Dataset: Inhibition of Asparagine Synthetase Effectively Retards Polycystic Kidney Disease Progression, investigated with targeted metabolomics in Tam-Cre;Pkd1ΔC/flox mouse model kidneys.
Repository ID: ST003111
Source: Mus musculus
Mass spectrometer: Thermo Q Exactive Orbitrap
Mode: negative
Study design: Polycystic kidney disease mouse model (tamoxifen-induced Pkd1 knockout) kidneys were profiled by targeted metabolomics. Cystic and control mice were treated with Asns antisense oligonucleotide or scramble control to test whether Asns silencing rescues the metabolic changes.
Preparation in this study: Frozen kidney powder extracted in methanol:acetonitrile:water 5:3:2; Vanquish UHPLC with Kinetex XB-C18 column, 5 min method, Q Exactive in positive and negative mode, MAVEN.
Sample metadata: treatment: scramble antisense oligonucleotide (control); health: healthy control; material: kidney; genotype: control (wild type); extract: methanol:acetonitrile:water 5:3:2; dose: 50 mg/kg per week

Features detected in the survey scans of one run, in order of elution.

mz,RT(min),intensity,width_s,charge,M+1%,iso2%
355.029,1.84,6.7e4,4,-,-,-
367.032,1.84,1.1e5,3,-,-,-
252.161,1.84,1.0e5,2,-,-,-
445.138,1.84,9.6e4,4,-,-,-
289.166,1.84,8.5e4,2,-,-,-
221.085,1.84,8.1e4,4,-,-,-
345.050,1.85,4.3e5,8,-,-,-
301.166,1.85,4.2e5,2,1,16,-
249.153,1.85,3.9e5,2,-,-,-
317.124,1.85,1.7e5,3,-,-,-
303.145,1.85,1.1e5,3,-,-,-
377.076,1.85,6.8e4,3,-,-,-
341.001,1.85,6.3e4,4,-,-,-
146.035,1.85,5.8e4,13,-,-,-
416.980,1.85,5.7e4,4,-,-,-
300.098,1.85,4.6e5,5,-,-,-
89.024,1.85,4.2e5,19,-,-,-
357.155,1.85,3.6e5,2,-,-,-
106.041,1.85,2.7e5,1,-,-,-
344.154,1.85,2.5e5,1,-,-,-
377.022,1.85,2.0e5,4,-,-,-
449.150,1.85,1.8e5,2,-,-,-
526.671,1.85,1.7e5,2,2,56,-
362.970,1.85,1.6e5,1,-,-,-
387.202,1.85,8.6e4,9,-,-,-
241.108,1.85,8.5e4,5,-,-,-
313.148,1.85,8.4e4,2,-,-,-
82.041,1.85,8.1e4,16,-,-,-
297.134,1.86,7.6e5,2,1,17,-
141.017,1.86,4.6e5,19,-,-,-
117.929,1.86,3.8e5,4,-,-,-
325.148,1.86,1.3e5,2,-,-,-
313.129,1.86,1.3e5,2,-,-,-
359.135,1.86,1.1e5,2,-,-,-
333.111,1.86,1.1e5,1,-,-,-
345.155,1.86,1.0e5,7,-,-,-
351.185,1.86,6.9e4,1,-,-,-
447.134,1.86,7.6e5,1,1,19,-
187.134,1.86,6.8e5,2,1,10,-
302.073,1.86,6.8e5,5,-,-,-
149.061,1.86,2.5e5,2,-,-,-
283.110,1.86,1.4e5,1,-,-,-
426.968,1.86,1.2e5,1,-,-,-
259.155,1.86,1.1e5,3,-,-,-
257.103,1.86,9.9e4,4,-,-,-
411.188,1.86,8.1e4,1,-,-,-
352.188,1.86,6.9e4,2,-,-,-
346.049,1.86,6.0e4,7,-,-,-
443.141,1.87,6.7e5,5,1,19,-
267.073,1.87,3.4e5,5,-,-,-
276.054,1.87,2.0e5,5,-,-,-
317.161,1.87,1.3e5,4,-,-,-
146.966,1.87,1.1e5,4,-,-,-
333.156,1.87,1.1e5,4,-,-,-
305.161,1.87,9.6e4,6,-,-,-
281.088,1.87,9.1e4,6,-,-,-
291.145,1.87,7.0e4,4,-,-,-
281.122,1.87,5.8e4,1,-,-,-
339.003,1.87,7.3e5,4,-,-,-
229.145,1.87,7.0e5,1,1,15,-
301.158,1.87,2.2e5,1,-,-,-
401.218,1.87,1.6e5,1,-,-,-
339.163,1.87,1.5e5,2,-,-,-
340.002,1.87,1.2e5,4,-,-,-
307.065,1.87,1.2e5,5,-,-,-
389.218,1.87,7.6e4,3,-,-,-
329.109,1.87,7.6e4,5,-,-,-
140.986,1.87,7.2e4,20,-,-,-
261.026,1.87,6.5e4,6,-,-,-
303.073,1.87,6.4e4,5,-,-,-
357.014,1.87,6.2e4,4,-,-,-
99.009,1.87,6.2e4,20,-,-,-
225.113,1.87,6.1e4,6,-,-,-
412.966,1.88,3.2e5,1,-,-,-
327.164,1.88,2.2e5,2,-,-,-
368.976,1.88,1.8e5,1,-,-,-
237.117,1.88,1.5e5,1,-,-,-
276.058,1.88,1.5e5,4,-,-,-
99.045,1.88,8.0e4,12,-,-,-
121.030,1.88,3.6e5,3,-,-,-
321.156,1.88,8.8e4,3,-,-,-
278.051,1.88,8.6e4,4,-,-,-
559.276,1.88,8.0e4,1,-,-,-
146.025,1.88,2.8e5,3,1,18,-
591.354,1.88,1.2e5,1,-,-,-
269.131,1.88,9.4e4,1,-,-,-
395.192,1.88,5.9e4,2,-,-,-
293.143,1.89,5.2e5,1,1,14,51
160.936,1.89,4.2e5,14,-,-,-
326.122,1.89,1.0e5,2,-,-,-
355.195,1.89,9.3e4,2,-,-,-
240.160,1.89,8.2e4,1,-,-,-
303.181,1.89,6.2e4,3,-,-,-
285.117,1.89,2.1e5,1,-,-,-
305.032,1.89,1.8e5,5,-,-,-
205.107,1.89,1.2e5,6,-,-,-
515.679,1.89,1.1e5,3,2,66,-
155.071,1.89,8.9e4,10,-,-,-
353.179,1.89,8.7e4,2,-,-,-
113.061,1.89,8.5e4,5,-,-,-
263.169,1.89,7.2e4,2,-,-,-
199.098,1.89,6.6e4,10,-,-,-
265.130,1.89,6.5e4,1,-,-,-
80.917,1.90,4.3e5,4,-,-,-
135.045,1.90,1.8e5,4,-,-,-
804.416,1.90,7.3e4,2,-,-,-
275.169,1.90,3.9e5,2,1,12,-
161.100,1.90,3.4e5,8,-,-,-
343.158,1.90,1.5e5,2,-,-,-
341.179,1.90,1.4e5,2,-,-,-
632.318,1.90,1.3e5,2,1,38,-
359.171,1.90,1.2e5,8,-,-,-
290.197,1.90,1.2e5,1,-,-,-
636.261,1.90,1.1e5,2,-,-,-
304.213,1.90,1.1e5,1,-,-,-
554.302,1.90,9.9e4,2,-,-,-
267.160,1.90,8.7e4,2,-,-,-
392.211,1.90,6.0e4,1,-,-,-
646.334,1.90,6.0e4,2,-,-,-
436.283,1.91,3.6e5,4,1,30,-
283.137,1.91,2.4e5,2,-,-,-
474.690,1.91,1.3e5,1,-,-,-
526.315,1.91,1.0e5,2,-,-,-
580.326,1.91,9.2e4,2,-,-,-
313.114,1.91,9.2e4,8,-,-,-
325.166,1.91,7.7e4,3,-,-,-
504.310,1.91,7.5e4,2,-,-,-
227.165,1.91,6.5e4,5,-,-,-
251.132,1.91,5.9e4,1,-,-,-
283.104,1.91,6.1e5,8,-,-,-
403.234,1.91,1.4e5,2,-,-,-
159.939,1.91,1.1e5,16,-,-,-
354.174,1.91,8.6e4,2,-,-,-
213.056,1.91,6.9e4,2,-,-,-
421.148,1.91,6.7e4,4,-,-,-
357.174,1.91,6.3e4,2,-,-,-
161.936,1.91,5.9e4,5,-,-,-
534.984,1.92,3.3e5,1,-,-,-
165.041,1.92,3.1e5,2,-,-,-
345.172,1.92,3.0e5,2,-,-,-
661.366,1.92,2.2e5,2,1,40,-
506.989,1.92,1.7e5,1,-,-,-
246.153,1.92,1.6e5,1,-,-,-
329.233,1.92,1.5e5,2,-,-,-
573.292,1.92,1.4e5,2,-,-,-
253.093,1.92,1.0e5,7,-,-,-
796.517,1.92,9.4e4,1,-,-,-
251.113,1.92,9.0e4,8,-,-,-
515.290,1.92,8.8e4,1,-,-,-
225.062,1.92,8.8e4,1,-,-,-
301.129,1.92,8.7e4,3,-,-,-
211.046,1.92,7.5e4,1,-,-,-
607.480,1.92,6.7e4,1,-,-,-
259.119,1.92,6.4e4,11,-,-,-
358.206,1.92,6.4e4,2,-,-,-
745.550,1.92,5.7e4,1,-,-,-
289.184,1.92,3.9e5,2,1,24,-
359.065,1.92,3.1e5,8,-,-,-
520.368,1.92,2.5e5,1,-,-,-
241.145,1.92,2.2e5,5,-,-,-
310.164,1.92,2.1e5,1,-,-,-
555.376,1.92,1.8e5,1,-,-,-
590.346,1.92,1.3e5,2,-,-,-
418.227,1.92,1.2e5,2,-,-,-
392.977,1.92,8.8e4,1,-,-,-
254.176,1.92,8.1e4,2,-,-,-
278.153,1.92,8.0e4,1,-,-,-
256.192,1.92,7.6e4,1,-,-,-
73.030,1.92,5.7e4,69,-,-,-
80.917,1.93,4.7e5,2,-,-,-
309.153,1.93,3.4e5,2,1,18,-
79.957,1.93,2.4e5,4,-,-,-
431.211,1.93,1.0e5,1,-,-,-
604.362,1.93,9.7e4,2,-,-,-
79.958,1.93,9.1e4,2,-,-,-
253.051,1.93,7.6e4,1,-,-,-
595.289,1.93,4.2e5,2,1,40,-
377.110,1.93,3.2e5,2,-,-,-
568.268,1.93,2.8e5,2,1,33,-
283.061,1.93,2.2e5,1,-,-,-
68.810,1.93,1.9e5,1,-,-,-
543.339,1.93,1.9e5,1,-,-,-
414.232,1.93,1.6e5,1,-,-,-
397.078,1.93,1.5e5,1,-,-,-
307.159,1.93,1.5e5,1,-,-,-
365.140,1.93,9.4e4,2,-,-,-
343.176,1.93,9.0e4,7,-,-,-
419.229,1.93,7.0e4,3,-,-,-
327.145,1.93,6.9e4,5,-,-,-
361.187,1.93,6.0e4,6,-,-,-
365.073,1.93,4.3e5,1,-,-,-
201.150,1.93,3.8e5,2,-,-,-
266.148,1.93,3.6e5,1,-,-,-
333.135,1.93,2.6e5,1,-,-,-
531.303,1.93,2.4e5,1,-,-,-
649.330,1.93,2.2e5,1,1,39,-
479.301,1.93,1.6e5,1,-,-,-
201.113,1.93,1.5e5,3,-,-,-
673.420,1.93,1.3e5,1,-,-,-
209.103,1.93,1.3e5,7,-,-,-
520.268,1.93,1.3e5,1,-,-,-
193.087,1.93,1.1e5,2,-,-,-
347.171,1.93,1.0e5,6,-,-,-
444.243,1.93,9.7e4,2,-,-,-
96.959,1.93,9.1e4,1,-,-,-
205.160,1.93,7.4e4,3,-,-,-
183.012,1.93,6.5e4,2,-,-,-
103.040,1.93,6.4e4,14,-,-,-
96.960,1.93,5.7e4,1,-,-,-
540.367,1.94,3.4e5,3,1,31,-
144.046,1.94,7.2e4,2,-,-,-
403.216,1.94,6.8e4,2,-,-,-
526.351,1.94,4.4e5,3,1,32,-
244.138,1.94,4.4e5,3,1,21,-
182.989,1.94,3.0e5,2,-,-,-
208.105,1.94,1.8e5,8,-,-,-
249.150,1.94,1.6e5,1,-,-,-
295.086,1.94,1.1e5,9,-,-,-
321.211,1.94,9.3e4,2,-,-,-
429.249,1.94,9.0e4,1,-,-,-
284.108,1.94,7.9e4,8,-,-,-
391.213,1.94,7.8e4,1,-,-,-
357.192,1.94,7.1e4,13,-,-,-
283.155,1.94,7.0e4,5,-,-,-
331.176,1.94,6.9e4,10,-,-,-
357.155,1.94,6.2e4,5,-,-,-
321.174,1.95,4.8e5,1,-,-,-
621.305,1.95,4.4e5,2,1,27,-
587.307,1.95,3.8e5,1,-,-,-
391.125,1.95,3.2e5,2,-,-,-
675.382,1.95,2.6e5,2,1,52,-
239.067,1.95,2.5e5,1,-,-,-
359.187,1.95,2.0e5,1,-,-,-
211.134,1.95,1.2e5,4,-,-,-
72.800,1.95,9.6e4,2,-,-,-
857.675,1.95,7.0e4,10,-,-,-
645.305,1.95,6.6e4,1,-,-,-
238.098,1.95,6.3e4,9,-,-,-
197.118,1.95,5.9e4,5,-,-,-
407.246,1.95,5.9e4,4,-,-,-
571.289,1.95,6.2e5,1,1,27,-
582.378,1.95,5.9e5,3,1,32,7
237.098,1.95,5.5e5,9,-,-,-
185.118,1.95,3.9e5,10,-,-,-
496.268,1.95,3.5e5,1,1,32,-
323.169,1.95,3.1e5,2,1,27,-
303.200,1.95,2.3e5,2,-,-,-
603.376,1.95,2.2e5,1,-,-,-
592.306,1.95,1.8e5,1,-,-,-
270.208,1.95,1.6e5,2,-,-,-
568.306,1.95,1.4e5,1,-,-,-
77.792,1.95,1.3e5,1,-,-,-
508.222,1.95,1.1e5,3,-,-,-
153.092,1.95,1.0e5,2,-,-,-
118.016,1.95,7.3e4,12,-,-,-
366.217,1.95,6.8e4,2,-,-,-
284.103,1.95,6.4e4,11,-,-,-
231.087,1.95,6.1e4,12,-,-,-
373.241,1.95,6.1e4,4,-,-,-
241.181,1.95,5.9e4,5,-,-,-
279.164,1.96,7.5e5,2,1,18,-
507.273,1.96,5.2e5,2,1,28,-
420.243,1.96,4.5e5,2,1,25,-
106.041,1.96,4.2e5,1,-,-,-
411.094,1.96,2.9e5,2,-,-,-
208.109,1.96,2.8e5,7,-,-,-
379.156,1.96,2.8e5,2,-,-,-
531.273,1.96,2.7e5,2,-,-,-
297.120,1.96,2.2e5,8,-,-,-
623.344,1.96,1.8e5,1,1,38,-
144.923,1.96,1.4e5,4,-,-,-
183.013,1.96,1.2e5,1,-,-,-
287.186,1.96,1.2e5,3,-,-,-
169.087,1.96,1.1e5,5,-,-,-
239.129,1.96,8.7e4,3,-,-,-
239.093,1.96,8.6e4,4,-,-,-
389.181,1.96,6.0e4,3,-,-,-
253.145,1.96,7.1e5,1,1,11,-
522.238,1.96,4.1e5,6,2,58,-
398.237,1.96,1.8e5,1,1,37,-
209.155,1.96,1.6e5,1,-,-,-
528.273,1.96,1.3e5,1,-,-,-
223.125,1.96,9.0e4,6,-,-,-
87.045,1.96,7.9e4,4,-,-,-
399.202,1.96,7.9e4,6,-,-,-
434.237,1.97,6.2e5,1,1,34,-
462.299,1.97,5.3e5,2,1,26,-
138.020,1.97,5.0e5,2,-,-,-
432.221,1.97,4.7e5,1,1,38,-
597.305,1.97,3.7e5,1,1,25,-
410.237,1.97,2.3e5,1,-,-,-
522.284,1.97,2.3e5,2,-,-,-
386.237,1.97,2.2e5,2,-,-,-
317.216,1.97,8.2e4,3,-,-,-
267.160,1.97,6.8e4,2,-,-,-
95.025,1.97,6.1e4,6,-,-,-
689.397,1.97,1.5e5,2,-,-,-
405.141,1.97,1.2e5,2,-,-,-
271.155,1.97,1.2e5,4,-,-,-
373.203,1.97,1.1e5,1,-,-,-
171.048,1.97,6.6e4,9,-,-,-
337.184,1.97,2.6e5,2,1,21,-
408.221,1.97,2.3e5,1,-,-,-
256.192,1.97,1.8e5,1,-,-,-
580.268,1.97,1.8e5,1,-,-,-
332.174,1.97,1.1e5,2,-,-,-
369.220,1.97,9.2e4,1,-,-,-
385.187,1.97,5.9e4,2,-,-,-
664.420,1.98,7.1e5,3,1,39,10
150.002,1.98,6.2e5,1,-,-,-
222.121,1.98,5.4e5,7,-,-,-
425.110,1.98,2.1e5,1,-,-,-
393.172,1.98,1.9e5,2,-,-,-
747.566,1.98,1.8e5,10,1,54,-
329.176,1.98,1.6e5,2,-,-,-
81.296,1.98,1.3e5,1,-,-,-
806.583,1.98,1.2e5,9,-,-,-
341.179,1.98,1.1e5,1,-,-,-
183.013,1.98,9.9e4,2,-,-,-
430.182,1.98,9.5e4,4,-,-,-
521.229,1.98,8.8e4,2,-,-,-
557.288,1.98,8.7e4,2,-,-,-
419.247,1.98,7.6e4,7,-,-,-
91.004,1.98,6.7e4,11,-,-,-
287.223,1.98,6.3e4,2,-,-,-
445.138,1.98,6.2e4,7,-,-,-
359.208,1.98,6.2e4,6,-,-,-
792.575,1.98,6.0e4,6,-,-,-
749.528,1.98,5.8e4,2,-,-,-
831.595,1.98,6.9e5,15,-,-,-
827.564,1.98,5.7e5,13,-,-,-
80.917,1.98,5.3e5,7,-,-,-
483.273,1.98,4.6e5,1,1,21,-
362.237,1.98,4.5e5,1,1,22,-
556.268,1.98,3.7e5,1,-,-,-
329.197,1.98,3.5e5,2,1,22,-
829.580,1.98,3.3e5,16,-,-,-
329.233,1.98,2.0e5,2,-,-,-
323.190,1.98,2.0e5,1,-,-,-
272.169,1.98,1.9e5,2,1,19,-
258.153,1.98,1.7e5,4,-,-,-
761.581,1.98,1.6e5,18,-,-,-
374.200,1.98,1.3e5,1,-,-,-
778.560,1.98,1.1e5,11,-,-,-
373.187,1.98,1.1e5,4,-,-,-
870.548,1.98,8.2e4,2,-,-,-
709.366,1.98,7.4e4,2,-,-,-
857.610,1.98,7.0e4,9,-,-,-
357.210,1.98,6.5e4,12,-,-,-
509.288,1.99,4.1e5,2,1,26,-
129.092,1.99,3.7e5,4,-,-,-
307.195,1.99,1.5e5,1,-,-,-
391.234,1.99,8.5e4,8,-,-,-
415.197,1.99,6.3e4,10,-,-,-
485.279,1.99,4.2e5,1,1,34,-
366.222,1.99,1.9e5,4,-,-,-
713.352,1.99,1.7e5,1,-,-,-
853.579,1.99,1.3e5,8,-,-,-
820.516,1.99,9.2e4,1,-,-,-
745.550,1.99,8.8e4,5,-,-,-
306.161,1.99,7.2e4,1,-,-,-
529.305,2.00,2.5e5,1,1,25,-
388.253,2.00,2.3e5,1,1,35,-
177.092,2.00,2.1e5,2,-,-,-
255.160,2.00,1.4e5,4,-,-,-
299.186,2.00,1.4e5,2,-,-,-
622.373,2.00,1.2e5,4,-,-,-
400.216,2.00,9.2e4,1,-,-,-
570.322,2.00,7.5e4,1,-,-,-
215.165,2.00,6.6e5,2,1,13,-
805.580,2.00,3.7e5,14,-,-,-
409.236,2.00,3.0e5,1,-,-,-
590.347,2.00,2.2e5,2,-,-,-
277.144,2.00,2.1e5,2,-,-,-
573.330,2.00,1.7e5,2,-,-,-
313.145,2.00,1.3e5,1,-,-,-
638.331,2.00,1.1e5,2,-,-,-
269.212,2.00,1.0e5,4,-,-,-
66.591,2.00,1.0e5,1,-,-,-
612.261,2.00,1.0e5,2,-,-,-
127.040,2.00,5.9e4,5,-,-,-
461.249,2.01,4.2e5,2,2,58,-
205.160,2.01,2.9e5,2,1,18,-
415.234,2.01,2.1e5,2,-,-,-
604.362,2.01,1.9e5,2,-,-,-
445.296,2.01,9.7e4,1,-,-,-
290.197,2.01,6.4e4,1,-,-,-
199.134,2.01,3.7e5,2,-,-,-
165.056,2.01,3.4e5,1,-,-,-
481.295,2.01,1.6e5,1,-,-,-
448.274,2.01,1.4e5,2,-,-,-
403.196,2.01,1.2e5,2,-,-,-
783.501,2.01,7.7e4,9,-,-,-
833.607,2.01,6.9e4,8,-,-,-
411.242,2.01,6.1e4,1,-,-,-
389.197,2.02,5.6e5,2,1,24,-
403.213,2.02,3.0e5,2,1,34,-
417.155,2.02,2.3e5,2,-,-,-
703.427,2.02,1.0e5,1,-,-,-
330.211,2.02,9.0e4,1,-,-,-
